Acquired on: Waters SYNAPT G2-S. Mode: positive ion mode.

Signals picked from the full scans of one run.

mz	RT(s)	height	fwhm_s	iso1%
257.967	1199	4.5e2	25	-
287.039	1200	6.5e2	27	-
480.977	1200	5.8e2	13	30
384.994	1200	4.7e2	12	-
383.998	1201	5.1e2	27	-
140.002	1202	1.7e3	214	-
144.032	1204	9.5e2	43	-
214.954	1204	4.5e2	8	-
338.966	1205	8.9e2	134	-
124.087	1206	6.0e2	21	-
515.536	1207	6.7e2	57	22
686.205	1208	5.2e2	18	-
262.981	1208	4.7e2	8	-
686.196	1220	6.3e2	16	-
145.028	1223	5.4e2	14	-
262.979	1227	4.6e2	10	-
834.233	1229	4.8e2	12	-
459.476	1229	4.8e2	17	-
685.204	1246	7.7e2	5	-
751.228	1248	5.0e2	19	-
362.368	1250	6.4e2	22	-
832.235	1251	7.2e2	30	34
286.040	1253	5.6e2	6	-
382.999	1254	7.7e2	10	-
759.219	1255	8.4e2	86	-
367.020	1257	5.1e2	12	-
284.046	1258	6.8e2	42	-
686.199	1259	6.5e2	67	-
145.027	1260	5.1e2	21	-
111.092	1264	4.7e2	5	-
515.535	1265	6.7e2	62	-
751.237	1265	4.7e2	13	-
834.236	1266	5.0e2	12	-
307.015	1266	5.0e2	14	-
382.997	1269	6.8e2	23	-
832.244	1272	5.4e2	4	-
459.478	1272	5.1e2	7	-
760.212	1274	6.7e2	11	51
684.200	1279	1.2e3	177	-
832.236	1284	6.4e2	48	-
684.194	1289	7.3e2	11	-
198.976	1297	5.0e2	24	-
286.042	1298	7.2e2	12	-
459.473	1299	5.8e2	23	-
268.299	1304	4.6e2	33	-
382.997	1311	4.7e2	12	-
338.967	1312	6.0e2	37	-
833.237	1313	4.7e2	44	77
398.974	1320	5.6e2	16	-
751.231	1324	5.3e2	24	61
382.997	1325	5.6e2	18	-
266.035	1332	5.1e2	3	22
686.198	1337	6.2e2	27	-
832.239	1348	5.4e2	19	-
760.217	1351	5.9e2	42	-
486.505	1353	5.9e2	9	-
158.012	1358	5.3e2	13	-
834.233	1359	4.7e2	29	-
685.190	1360	4.9e2	8	-
832.244	1362	5.5e2	9	-
833.237	1372	6.2e2	31	81
486.501	1373	1.0e3	27	-
124.087	1375	5.3e2	73	-
833.234	1386	5.3e2	10	-
287.039	1388	5.1e2	24	-
398.975	1388	5.0e2	5	-
459.473	1389	6.8e2	39	-
266.035	1389	4.8e2	18	-
515.535	1391	7.0e2	69	-
686.199	1393	6.0e2	14	-
268.299	1393	5.0e2	18	-
833.231	1395	4.8e2	6	-
334.336	1396	1.2e3	73	11
158.012	1396	4.6e2	17	-
751.231	1397	5.8e2	16	-
143.038	1397	5.8e2	7	-
284.045	1398	5.9e2	21	-
685.200	1400	8.3e2	17	-
710.203	1400	7.9e2	28	-
338.967	1400	5.9e2	23	-
761.221	1401	4.8e2	8	-
610.181	1405	6.3e2	15	-
354.284	1405	4.8e2	12	-
686.200	1405	4.8e2	8	-
685.207	1412	4.9e2	4	-
832.237	1416	8.0e2	26	-
268.300	1422	5.3e2	5	-
710.202	1423	6.1e2	16	-
834.234	1423	4.7e2	28	40
833.240	1435	5.9e2	6	-
686.193	1437	5.5e2	16	-
194.154	1441	4.6e2	10	-
710.208	1444	5.7e2	10	-
759.227	1444	4.5e2	4	-
832.245	1456	6.5e2	8	-
684.208	1460	5.8e2	6	-
834.234	1465	5.1e2	61	-
751.237	1470	5.5e2	11	-
710.207	1474	6.1e2	7	-
759.224	1478	7.3e2	12	-
